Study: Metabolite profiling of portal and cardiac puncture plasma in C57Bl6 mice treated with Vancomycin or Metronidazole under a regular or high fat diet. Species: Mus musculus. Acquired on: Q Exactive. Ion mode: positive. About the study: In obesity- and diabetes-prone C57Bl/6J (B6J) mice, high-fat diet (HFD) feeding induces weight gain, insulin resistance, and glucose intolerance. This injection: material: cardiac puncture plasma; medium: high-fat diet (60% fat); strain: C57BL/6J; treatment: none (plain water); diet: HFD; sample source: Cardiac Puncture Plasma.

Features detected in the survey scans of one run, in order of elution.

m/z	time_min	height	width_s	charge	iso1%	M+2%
241.153	9.96	7.5e5	9	1	13	-
373.216	9.96	1.7e5	6	-	-	-
84.959	9.96	2.6e5	21	-	-	-
102.127	9.97	2.3e6	1	-	-	-
167.012	9.97	1.3e6	6	-	-	-
128.070	9.97	1.8e5	5	-	-	-
102.127	9.99	2.3e6	3	-	-	-
124.086	10.05	2.2e5	10	-	-	-
192.073	10.07	2.5e5	9	-	-	-
557.007	10.07	1.8e5	10	-	-	-
128.070	10.08	1.7e5	6	-	-	-
75.099	10.09	4.2e5	3	-	-	-
167.012	10.09	1.2e6	1	-	-	-
102.127	10.11	2.3e6	6	-	-	-
161.127	10.11	3.0e5	5	1	10	-
75.099	10.13	4.4e5	9	-	-	-
128.070	10.14	1.8e5	4	-	-	-
170.091	10.16	2.1e6	1	-	-	-
125.985	10.16	1.1e6	7	-	-	-
102.127	10.16	2.2e6	1	-	-	-
357.210	10.19	3.7e5	7	-	-	-
355.152	10.21	1.9e5	7	1	17	-
231.169	10.24	1.7e5	5	1	10	-
102.127	10.26	2.3e6	3	-	-	-
125.986	10.26	1.1e6	4	-	-	-
167.012	10.26	1.1e6	4	-	-	-
177.122	10.27	1.9e5	7	1	9	-
128.070	10.30	1.7e5	4	-	-	-
102.127	10.30	2.2e6	2	-	-	-
125.986	10.31	1.0e6	2	-	-	-
188.115	10.33	2.4e5	4	2	25	-
102.127	10.34	2.3e6	2	-	-	-
167.012	10.34	1.1e6	11	-	-	-
118.086	10.34	2.9e5	23	-	-	-
84.959	10.36	2.2e5	11	-	-	-
102.127	10.38	2.3e6	4	-	-	-
113.107	10.39	1.6e6	5	1	7	-
125.985	10.39	9.8e5	7	-	-	-
102.127	10.45	2.2e6	2	-	-	-
143.996	10.45	3.0e5	3	-	-	-
102.127	10.47	2.1e6	1	-	-	-
128.070	10.47	1.7e5	4	-	-	-
173.077	10.48	3.6e5	43	-	-	-
102.127	10.49	2.2e6	1	-	-	-
167.012	10.49	9.9e5	2	-	-	-
125.986	10.51	9.5e5	1	-	-	-
143.996	10.52	3.2e5	10	-	-	-
125.986	10.52	9.5e5	1	-	-	-
167.012	10.53	1.0e6	30	-	-	-
75.099	10.53	4.4e5	4	-	-	-
125.985	10.54	1.0e6	3	-	-	-
128.070	10.55	1.9e5	10	-	-	-
102.127	10.56	2.2e6	10	-	-	-
125.985	10.60	9.3e5	2	-	-	-
104.106	10.60	4.3e5	5	1	6	-
121.068	10.60	4.6e5	2	-	-	-
296.064	10.61	2.0e5	3	-	-	-
121.068	10.63	4.7e5	3	-	-	-
242.131	10.63	3.1e5	5	1	8	-
125.985	10.64	9.2e5	1	-	-	-
125.985	10.65	9.6e5	9	-	-	-
128.070	10.67	1.8e5	2	-	-	-
260.195	10.68	1.9e5	5	1	15	-
128.070	10.72	1.7e5	3	-	-	-
143.996	10.73	2.9e5	10	-	-	-
128.070	10.81	1.6e5	2	-	-	-
125.985	10.82	9.1e5	4	-	-	-
75.100	10.82	3.9e5	2	-	-	-
128.070	10.83	1.7e5	2	-	-	-
102.127	10.86	2.3e6	8	-	-	-
125.985	10.86	8.8e5	1	-	-	-
143.996	10.86	3.1e5	80	-	-	-
102.127	10.91	2.1e6	1	-	-	-
125.985	10.92	8.9e5	3	-	-	-
123.593	10.92	4.7e5	3	-	-	-
246.179	10.93	2.0e6	4	1	12	1
75.099	10.96	4.5e5	3	-	-	-
102.127	10.97	2.1e6	1	-	-	-
84.959	10.97	2.1e5	51	-	-	-
102.127	10.98	2.1e6	2	-	-	-
205.154	10.98	4.4e5	5	1	12	-
125.985	10.99	9.2e5	4	-	-	-
102.127	11.03	2.3e6	4	-	-	-
125.986	11.03	8.6e5	2	-	-	-
167.012	11.03	8.2e5	3	-	-	-
128.070	11.05	1.7e5	2	-	-	-
125.986	11.07	8.8e5	3	-	-	-
242.640	11.09	2.6e6	6	2	24	-
484.274	11.09	2.0e5	6	-	-	-
102.127	11.09	2.2e6	5	-	-	-
167.012	11.09	8.7e5	14	-	-	-
125.986	11.12	8.5e5	2	-	-	-
128.070	11.12	1.7e5	2	-	-	-
128.070	11.15	1.7e5	2	-	-	-
298.185	11.15	1.7e5	10	1	18	-
125.986	11.16	8.5e5	2	-	-	-
125.985	11.18	8.6e5	4	-	-	-
129.101	11.19	5.9e5	1	-	-	-
102.127	11.20	2.2e6	5	-	-	-
257.195	11.25	1.7e5	5	-	-	-
